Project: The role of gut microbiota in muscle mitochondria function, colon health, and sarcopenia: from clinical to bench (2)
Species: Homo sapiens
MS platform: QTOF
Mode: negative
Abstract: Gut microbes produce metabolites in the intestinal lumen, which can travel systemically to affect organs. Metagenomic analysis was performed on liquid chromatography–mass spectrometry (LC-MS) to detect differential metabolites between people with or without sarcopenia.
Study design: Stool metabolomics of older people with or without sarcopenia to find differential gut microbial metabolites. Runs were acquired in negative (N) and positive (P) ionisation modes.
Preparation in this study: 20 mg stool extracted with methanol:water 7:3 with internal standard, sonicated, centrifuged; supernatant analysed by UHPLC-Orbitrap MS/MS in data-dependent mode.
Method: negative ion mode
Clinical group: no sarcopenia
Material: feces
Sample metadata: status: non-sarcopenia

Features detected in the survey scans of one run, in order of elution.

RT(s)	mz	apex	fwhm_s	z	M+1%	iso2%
393	554.322	3.1e2	2	-	-	-
393	483.246	2.8e2	3	-	-	-
393	143.108	1.2e3	17	-	-	-
393	407.279	4.7e2	12	-	-	-
393	492.210	4.0e2	10	-	-	-
393	509.196	3.7e2	11	-	-	-
394	197.118	4.2e2	2	-	-	-
394	193.815	4.0e2	15	-	-	-
394	393.276	3.4e2	12	-	-	-
394	495.331	2.8e2	3	-	-	-
394	634.888	2.6e2	5	-	-	-
394	479.263	6.8e2	2	-	-	-
394	201.834	4.0e2	14	-	-	-
394	542.259	3.5e2	2	-	-	-
394	465.285	2.9e2	3	-	-	-
394	110.984	2.9e2	6	-	-	-
395	392.171	1.7e3	2	-	-	-
395	455.167	1.1e3	3	-	-	-
395	389.128	6.7e2	3	-	-	-
395	523.236	4.8e2	4	-	-	-
395	155.038	3.9e2	2	-	-	-
395	485.220	1.3e3	3	-	-	-
395	114.934	2.5e2	5	-	-	-
396	869.256	5.2e2	2	-	-	-
396	467.300	5.0e2	12	1	49	-
396	461.289	4.6e2	2	-	-	-
396	524.285	4.0e2	2	-	-	-
396	268.953	3.3e2	3	-	-	-
396	595.974	1.5e3	6	-	-	-
396	894.402	3.0e2	4	-	-	-
397	945.489	4.2e2	6	-	-	-
397	551.123	3.4e2	4	-	-	-
397	929.360	1.6e3	5	1	54	50
397	113.999	9.8e2	4	-	-	-
397	911.220	5.8e2	3	-	-	-
397	833.342	5.3e2	3	-	-	-
397	857.445	4.3e2	2	-	-	-
398	893.254	1.9e3	3	1	42	64
398	909.220	9.8e2	4	-	-	-
398	893.552	9.3e2	2	-	-	-
